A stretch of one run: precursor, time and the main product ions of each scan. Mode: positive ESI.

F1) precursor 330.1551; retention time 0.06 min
[
169.0577 6
183.2025 6
185.9867 23
187.1362 7
203.0710 3
204.1931 3
207.1277 11
237.2752 4
240.0368 3
244.9526 5
253.2137 10
255.2071 6
256.2901 11
258.2010 6
267.1288 9
269.2518 4
270.2281 8
271.1611 3
272.2837 5
273.1875 3
285.1742 5
286.1873 3
289.0658 5
295.3131 19
303.0158 5
311.2678 6
312.2670 32
313.1612 100
]

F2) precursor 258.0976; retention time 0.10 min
[
166.8479 3
172.1914 3
183.2029 5
185.9619 3
197.2451 2
198.0298 3
202.1157 3
213.2124 13
214.2108 2
216.2715 4
217.9215 2
222.0812 2
223.1587 11
240.1443 25
241.1145 100
]

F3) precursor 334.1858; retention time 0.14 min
[
81.0740 9
97.0753 44
99.0476 26
101.1392 37
111.1499 10
113.0582 35
115.0941 28
121.1281 8
123.0943 11
125.0655 8
131.1482 10
149.1202 26
155.1524 7
157.0331 18
167.1069 39
169.1000 33
171.1641 43
181.1867 7
187.1579 9
233.9800 7
235.1060 7
249.0687 9
257.1879 12
271.2228 14
289.1782 8
299.1674 14
316.3727 42
317.1804 100
]

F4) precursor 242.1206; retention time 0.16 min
[
81.0497 3
116.0293 6
124.9373 2
138.1715 3
143.0926 3
149.1272 7
153.9137 4
156.9977 10
158.0846 5
164.2053 10
170.1765 5
182.1006 29
183.1690 10
186.2125 3
196.0562 11
198.0937 20
199.0400 7
200.1377 14
211.7698 7
214.2134 3
224.1565 100
225.1448 72
]

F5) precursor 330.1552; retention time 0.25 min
[
97.1352 3
123.1033 3
145.1303 5
165.0016 2
169.1987 7
186.1334 21
187.1798 6
197.1422 3
207.2061 10
238.2427 2
241.2299 2
245.0533 3
251.1128 2
253.1327 11
256.2705 4
258.1329 6
269.9434 19
271.1129 6
272.0941 5
273.2528 2
281.0648 4
284.2839 3
285.2209 11
287.1964 6
293.9133 3
295.1855 13
311.7102 8
312.8987 100
]

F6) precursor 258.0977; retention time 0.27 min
[
109.1222 3
172.2143 2
181.1064 3
183.1690 3
197.8501 6
199.0035 3
212.0901 5
213.1263 11
216.1572 6
217.0104 3
223.1931 6
224.2703 2
226.2130 4
240.2445 23
241.1240 100
]

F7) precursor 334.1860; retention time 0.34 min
[
97.1193 35
99.0946 20
101.0463 50
109.0865 26
111.0569 25
113.0428 37
115.0298 21
127.0898 8
131.0831 15
141.1516 8
149.1742 25
153.1243 7
155.1325 14
157.1463 11
167.0978 15
169.1027 22
171.1269 51
187.0969 9
204.1206 10
241.1490 8
257.2616 13
266.9813 9
271.2202 9
274.2460 14
299.0950 29
306.3070 7
316.2381 29
317.1219 100
]

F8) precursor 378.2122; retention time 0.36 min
[
97.1232 15
99.0635 34
101.1149 8
109.0381 8
111.1508 13
115.1517 16
123.0417 14
137.1321 7
142.0006 6
153.1267 7
178.7896 9
248.2190 18
273.1563 6
275.1262 7
290.1924 12
293.1348 12
301.1799 9
314.3375 7
317.0028 11
318.0830 17
318.9709 25
325.0963 9
332.2881 10
334.3906 9
337.1491 8
343.2163 22
360.2079 69
361.2545 100
]

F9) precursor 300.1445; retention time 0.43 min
[
123.0550 3
155.1951 4
184.1289 3
207.2276 3
208.1120 3
212.1592 3
237.1828 5
240.1878 6
242.3008 4
255.1927 6
257.8427 4
264.1908 4
265.2839 3
272.3055 5
282.1430 42
283.1133 100
]

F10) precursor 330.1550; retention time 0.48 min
[
145.1489 9
169.1656 9
182.9858 4
186.1168 29
187.1327 9
207.1100 11
211.2049 6
238.2694 7
242.0953 4
249.0692 4
252.0431 4
253.1866 16
254.0677 4
255.1407 7
256.2721 7
258.1331 9
267.2221 7
269.1555 9
270.0735 10
271.0703 6
272.1832 9
284.2903 4
288.2177 4
288.9579 4
294.2426 5
295.1770 23
312.3198 43
313.1428 100
]

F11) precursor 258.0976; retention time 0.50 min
[
153.1039 2
165.1207 3
170.0987 4
173.2074 3
181.1266 3
186.0826 4
196.0941 2
202.2022 4
213.1606 8
216.2392 4
216.9332 5
222.0080 6
223.1786 3
225.1007 2
239.2248 3
240.1850 31
241.1087 100
]

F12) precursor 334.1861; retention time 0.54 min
[
95.0863 8
97.1276 48
99.1188 25
101.0309 24
109.0337 28
111.1264 14
113.0791 25
115.0446 25
123.1554 12
125.0478 8
127.0467 8
131.1198 16
141.1421 13
149.1158 30
155.1151 10
157.1096 18
167.0671 29
169.1823 25
171.1280 37
173.1364 8
249.0334 9
257.2285 10
271.1349 16
275.1516 8
289.1625 8
299.2056 23
316.1106 34
317.1034 100
]

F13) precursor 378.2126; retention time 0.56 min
[
99.1029 40
101.1174 24
111.0819 30
113.1241 31
115.0837 13
123.0897 12
139.1651 11
141.1168 26
157.1781 13
159.1991 9
165.0305 10
201.0963 12
248.3121 14
289.0829 10
290.1621 10
293.0241 13
315.1130 23
318.3549 19
319.0406 17
320.2201 31
322.0995 9
333.1657 10
334.1193 12
335.2137 13
343.2854 20
345.9390 10
360.2169 100
361.2372 78
]

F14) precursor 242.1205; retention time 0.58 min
[
85.0704 16
110.0791 7
112.1058 15
125.9963 6
136.0710 4
140.0120 3
149.1357 3
154.1624 8
158.2021 4
163.0047 3
164.0951 3
168.2172 10
169.1822 11
170.1476 11
180.0817 11
182.1457 31
184.1408 4
196.2184 38
198.0025 18
199.1923 6
200.1588 24
200.9950 6
206.2459 34
210.0155 6
211.9739 7
224.1176 100
225.2066 98
227.0887 6
]

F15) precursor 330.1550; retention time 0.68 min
[
136.1487 6
145.1241 5
169.1630 6
186.0345 22
187.0991 4
195.1773 3
197.2449 4
198.1906 6
207.1975 14
211.0880 5
238.2899 4
241.1513 3
253.1687 12
255.1998 4
256.1928 11
258.1404 7
267.2168 5
270.3329 9
272.1142 6
274.1830 3
277.2601 4
285.1622 4
289.0737 3
295.2245 23
302.1149 4
311.3011 9
312.2610 32
313.2224 100
]

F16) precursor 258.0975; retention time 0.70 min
[
112.1515 3
184.1006 3
187.1798 4
211.9684 2
213.1234 6
223.2261 2
230.2095 2
240.1402 21
241.1592 100
]

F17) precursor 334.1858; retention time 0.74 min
[
85.0987 6
97.0342 36
99.0706 8
101.0756 25
111.0688 15
113.0694 23
115.0682 32
123.1148 14
125.1461 8
139.1296 8
141.1320 7
149.1762 18
153.0919 7
155.1129 9
157.0624 10
167.1587 16
169.0989 32
171.0934 34
242.9810 13
257.1906 14
267.2028 9
271.1703 9
274.2471 8
287.8658 7
299.1710 14
306.8324 8
316.1829 45
317.0976 100
]

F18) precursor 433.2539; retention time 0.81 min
[
85.0684 23
99.0906 21
126.9771 14
211.0175 11
247.2271 10
288.8430 14
293.2325 13
303.0606 9
307.2145 12
313.0965 14
318.8993 17
320.9174 66
322.9531 31
324.0103 11
334.9591 18
345.0621 19
348.1495 11
355.1473 9
359.2273 11
371.0674 10
373.1433 45
375.0264 44
389.0782 25
389.9647 9
397.2511 20
398.2560 18
415.2550 88
416.2051 100
]

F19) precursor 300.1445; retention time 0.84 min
[
122.0251 3
123.0832 2
170.0213 4
182.0131 4
200.1132 3
207.1401 5
215.0504 4
223.0000 2
225.2212 4
235.8055 4
237.1373 4
238.0675 3
240.1557 4
242.2230 2
249.0822 2
250.2175 2
254.1905 11
255.1835 9
255.9911 4
258.2494 3
264.3084 4
265.1800 3
268.2694 2
269.1887 3
272.2083 3
282.1946 38
283.2649 100
]

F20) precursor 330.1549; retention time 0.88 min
[
145.1567 7
165.1440 3
181.2223 5
182.1569 3
186.1364 19
188.2224 6
202.8330 4
207.2119 16
211.1216 4
213.0359 4
235.2184 6
253.2070 11
256.2530 4
266.1620 4
269.2550 7
270.1316 8
271.0839 4
272.1175 4
273.1805 4
283.2351 4
284.1082 8
285.2339 5
288.8548 7
294.1108 3
295.2793 18
311.2799 8
312.2522 28
313.2264 100
]

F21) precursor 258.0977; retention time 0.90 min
[
123.1630 4
140.0661 3
141.0562 6
157.8959 3
186.1086 4
198.0378 4
200.0374 3
212.1418 14
213.1679 10
215.1506 3
223.0788 22
230.0833 9
240.0641 20
241.0870 100
241.9775 3
]

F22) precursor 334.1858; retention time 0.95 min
[
97.1347 26
101.0369 29
109.0127 23
111.0969 8
113.1097 24
115.0940 22
123.1063 20
125.1690 11
131.1317 6
141.1027 6
149.0998 18
155.0037 8
157.1023 19
167.1629 25
169.0308 33
171.0408 31
187.1548 6
204.1519 9
225.1539 8
249.0555 6
257.1267 14
271.1434 8
274.0578 7
274.9159 6
297.9578 6
299.1654 16
316.1868 30
317.2095 100
]

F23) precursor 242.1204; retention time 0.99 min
[
58.0350 7
80.8998 4
108.9616 4
115.0138 6
139.0583 13
144.0527 5
154.9898 14
156.1452 6
157.1224 12
158.0886 5
166.1763 11
168.1646 11
169.8977 6
171.1702 3
182.1357 41
184.1186 12
196.1830 57
197.1680 9
198.0294 13
199.1842 7
200.1640 18
200.9696 16
203.0176 8
207.0452 8
212.1308 6
215.2030 9
224.1550 78
225.2338 100
]

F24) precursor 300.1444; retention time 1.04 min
[
132.1759 3
207.1848 3
225.2313 3
228.1779 4
237.1897 11
240.2294 4
242.1967 5
254.2057 8
255.2389 3
256.2076 4
258.1228 6
264.2205 3
265.1591 3
282.2679 38
283.1704 100
]

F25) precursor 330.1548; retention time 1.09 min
[
139.0403 4
169.1909 16
173.7931 3
186.0467 15
187.0292 7
197.1497 6
200.9556 3
207.2155 15
238.2071 5
242.1021 4
245.2337 4
251.9735 6
253.0796 14
255.2362 4
256.2127 6
267.2378 16
268.3018 4
269.3301 3
270.3181 8
272.2730 4
285.0832 7
286.2671 6
287.0932 3
288.9630 5
295.1524 21
311.2940 5
312.1539 31
313.1544 100
]

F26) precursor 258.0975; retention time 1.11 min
[
169.0643 3
198.1940 5
199.1622 5
200.0276 7
213.2078 4
223.1177 10
226.1263 4
239.1037 3
240.1985 17
241.1257 100
241.7487 4
]

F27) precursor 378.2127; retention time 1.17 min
[
97.1207 34
99.0198 44
111.0829 13
113.1012 23
113.9844 8
115.0395 23
123.0759 18
124.8652 9
140.9747 20
155.1607 10
157.1294 28
167.1363 10
248.2572 15
275.2576 8
293.1269 13
315.1423 10
316.3942 9
318.1062 39
319.0449 12
320.0575 13
335.0327 15
337.1075 7
337.9099 8
342.2629 26
343.2621 31
355.3667 10
360.1337 100
361.1645 90
]

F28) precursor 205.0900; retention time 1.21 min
[
80.9005 2
95.0808 6
107.1152 4
109.1106 17
121.0828 11
123.1239 16
133.1082 13
135.1677 7
142.9688 2
145.0569 5
147.1190 18
149.1756 71
158.9559 25
163.1104 15
164.1919 7
169.1908 2
173.0109 3
177.1160 27
178.0211 6
187.1572 100
195.1857 8
]

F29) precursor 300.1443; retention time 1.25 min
[
106.0980 3
123.1510 4
194.2308 4
199.2206 2
210.1897 2
212.0537 7
214.2202 3
221.1712 2
223.2338 3
226.1969 2
237.1360 4
240.0812 5
241.0456 14
242.0774 6
254.1172 7
257.0528 2
262.2003 3
265.1918 7
266.1663 3
269.1905 2
270.7442 2
272.2755 5
282.1181 45
283.1365 100
]

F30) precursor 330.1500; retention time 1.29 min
[
145.1198 3
169.1010 19
185.1685 3
186.1415 19
187.1182 3
188.2209 10
195.1685 5
207.1664 16
211.1685 6
213.1794 3
238.1400 7
253.2405 11
255.0917 5
256.1638 10
258.0345 4
259.1829 3
267.1578 8
269.1575 3
270.1019 19
271.0379 7
272.0973 5
285.0164 3
288.8875 4
295.2314 11
302.1866 4
312.0204 34
313.2023 100
313.8416 3
]

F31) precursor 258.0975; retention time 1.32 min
[
139.1560 3
141.0750 2
168.1255 3
183.1776 4
185.2039 5
186.0662 3
198.0713 5
200.2346 5
212.1421 7
213.2001 11
217.0856 4
223.1549 7
240.1220 25
241.1987 100
249.1376 2
]

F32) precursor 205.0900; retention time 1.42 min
[
63.0032 2
85.1126 3
107.0366 6
109.0849 6
111.1434 4
121.1315 15
123.1493 7
127.0393 4
143.0164 5
145.1482 27
147.1244 20
149.1973 26
159.1685 35
163.1897 34
164.0157 8
169.1076 3
175.1893 3
187.0902 100
188.1562 4
]

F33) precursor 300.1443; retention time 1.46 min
[
101.0820 3
123.0904 3
124.1094 5
147.0296 2
158.9377 2
179.1084 2
202.2038 2
205.1210 2
208.2609 3
221.9673 5
223.1064 12
225.1332 5
230.0985 2
240.2097 6
242.0740 5
254.2603 10
255.2249 6
256.1831 4
258.0431 5
259.0562 2
265.0411 7
270.1058 4
271.2191 2
272.2871 3
276.9351 3
282.2741 47
283.1447 100
]

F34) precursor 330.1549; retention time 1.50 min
[
109.0732 4
123.0580 4
141.1436 4
157.0197 3
169.0753 3
171.1967 3
186.0726 22
187.0460 4
188.2139 4
207.0916 9
210.1223 4
233.2334 3
235.1729 6
245.1045 3
247.8751 3
253.1236 15
256.1270 8
262.2389 3
267.0854 7
268.1414 5
270.0440 16
272.1808 8
284.1363 6
285.2400 6
295.0427 18
311.2620 7
312.1646 24
313.0976 100
]

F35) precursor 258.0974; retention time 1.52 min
[
170.0006 2
186.0896 3
197.1274 2
212.1472 4
213.0751 3
217.0518 3
223.1574 7
226.1765 4
230.1702 4
240.1850 20
241.1290 100
242.1857 2
]

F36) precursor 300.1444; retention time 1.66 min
[
112.0726 3
124.9987 2
137.0419 4
154.1518 2
162.0361 3
165.0323 9
168.1625 5
168.9485 3
194.8723 2
199.1160 2
216.1922 4
223.2002 4
225.0159 2
226.1770 5
237.1183 5
240.2813 10
241.1620 6
242.1151 4
254.2998 4
255.3020 3
258.1336 5
259.0107 3
259.9180 3
264.2026 2
265.1557 10
268.3110 3
282.1938 44
283.1511 100
]

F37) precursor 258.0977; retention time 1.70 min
[
199.1750 2
213.1949 2
217.0144 3
222.2772 3
223.2071 6
240.1288 13
241.1321 100
]

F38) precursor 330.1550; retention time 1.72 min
[
97.1125 5
111.1395 3
124.0762 3
169.2168 4
181.1766 3
184.1443 3
186.2281 16
187.1193 9
188.1943 6
198.1013 6
207.2140 10
240.0426 4
245.0198 5
254.2125 3
255.2497 4
256.2207 7
258.1815 5
267.0884 10
270.2720 13
271.0041 3
272.0595 5
284.1671 5
285.2375 7
289.0267 4
295.1022 23
298.1703 3
312.2287 24
313.1700 100
]

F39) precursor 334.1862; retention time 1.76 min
[
99.0984 34
101.0286 60
109.1096 34
111.1477 28
113.1279 34
131.0596 25
137.1440 10
141.1082 17
149.0554 39
155.1154 17
157.0751 15
165.1338 14
167.1707 28
169.0465 54
171.1933 41
179.1838 9
183.1424 9
224.9835 14
243.1710 10
257.1668 14
271.1618 16
274.0721 13
274.9932 10
289.1835 8
292.7686 8
299.1057 29
316.2386 50
317.1234 100
]

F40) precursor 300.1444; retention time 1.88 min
[
183.2108 3
184.0243 3
210.0187 2
225.1336 5
237.2125 3
240.1159 12
242.0591 3
246.0107 2
253.9991 4
255.1402 2
258.7162 10
264.2155 3
265.2307 7
268.1899 3
270.0810 2
282.1787 44
283.1532 100
283.7723 2
]

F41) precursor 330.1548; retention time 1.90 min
[
145.0256 5
153.0904 2
169.2087 5
183.1360 2
186.1627 7
187.0513 4
197.0720 2
203.1144 1
207.2330 9
233.1842 2
237.1280 2
245.0680 1
253.0958 9
255.1329 3
256.2902 3
258.1187 2
267.1469 6
270.1007 15
271.0301 5
272.1757 5
274.2168 2
284.2732 2
285.1845 2
289.1538 5
294.9453 8
312.0994 20
313.1253 52
330.1513 100
]

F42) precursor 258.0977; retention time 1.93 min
[
124.0963 3
170.1493 2
198.0424 3
199.2171 4
201.0151 4
212.0238 3
213.0827 7
217.0341 3
218.0534 2
220.1534 3
221.1904 3
223.0063 12
240.1391 31
241.1071 100
]

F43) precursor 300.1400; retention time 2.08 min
[
106.0593 3
168.0277 2
208.1116 3
223.1888 4
235.1853 5
240.1763 7
240.9650 3
255.1795 4
256.0318 3
265.1339 6
282.1617 33
283.1870 100
287.0385 3
]

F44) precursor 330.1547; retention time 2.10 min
[
139.0614 5
144.8667 4
167.0350 4
169.1942 5
184.1933 3
186.0418 19
187.2003 4
207.1584 15
224.9334 6
238.2635 4
253.0377 13
253.9110 3
255.0796 6
256.1565 8
258.0786 5
267.1607 7
270.2438 13
271.1901 5
272.2698 6
277.1780 4
285.2593 6
294.1160 9
295.1128 14
298.1640 4
302.0134 3
312.3348 39
313.0996 100
314.3409 4
]

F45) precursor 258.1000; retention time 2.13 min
[
156.1796 4
184.2082 3
186.1754 4
198.1045 5
198.9580 3
200.0854 3
216.0546 6
222.8528 16
230.1782 3
240.0656 25
241.0907 100
241.9608 2
]

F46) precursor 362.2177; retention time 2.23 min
[
89.1184 14
102.1254 5
113.0935 6
133.1540 40
155.0737 14
157.1440 7
177.1809 41
199.1856 70
221.0917 100
243.2102 68
264.2373 7
265.2175 47
287.2722 9
298.2496 6
299.2364 6
301.3064 6
302.3505 9
304.1508 5
316.2889 5
318.2823 21
327.1882 19
330.2482 21
334.0848 6
340.0948 25
340.7975 10
344.2854 37
345.1797 73
353.9344 23
]

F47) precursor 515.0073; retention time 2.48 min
[
104.9920 33
186.9952 100
268.9984 48
]

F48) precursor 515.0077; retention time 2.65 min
[
104.9921 33
186.9954 100
268.9986 47
]

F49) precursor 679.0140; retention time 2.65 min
[
104.9920 11
186.9953 47
268.9985 100
]

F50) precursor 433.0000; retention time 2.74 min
[
104.9921 47
133.0859 6
186.9954 100
268.9986 22
]

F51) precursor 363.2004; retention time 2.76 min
[
104.9921 65
163.1114 15
193.0939 15
199.1030 12
215.0769 100
285.1848 11
293.3016 8
299.0381 14
332.1266 34
345.2042 18
]

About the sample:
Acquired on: LTQ Velos ETD
Method: lipidomics LC-MS/MS positive mode
Run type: pooled QC
Project: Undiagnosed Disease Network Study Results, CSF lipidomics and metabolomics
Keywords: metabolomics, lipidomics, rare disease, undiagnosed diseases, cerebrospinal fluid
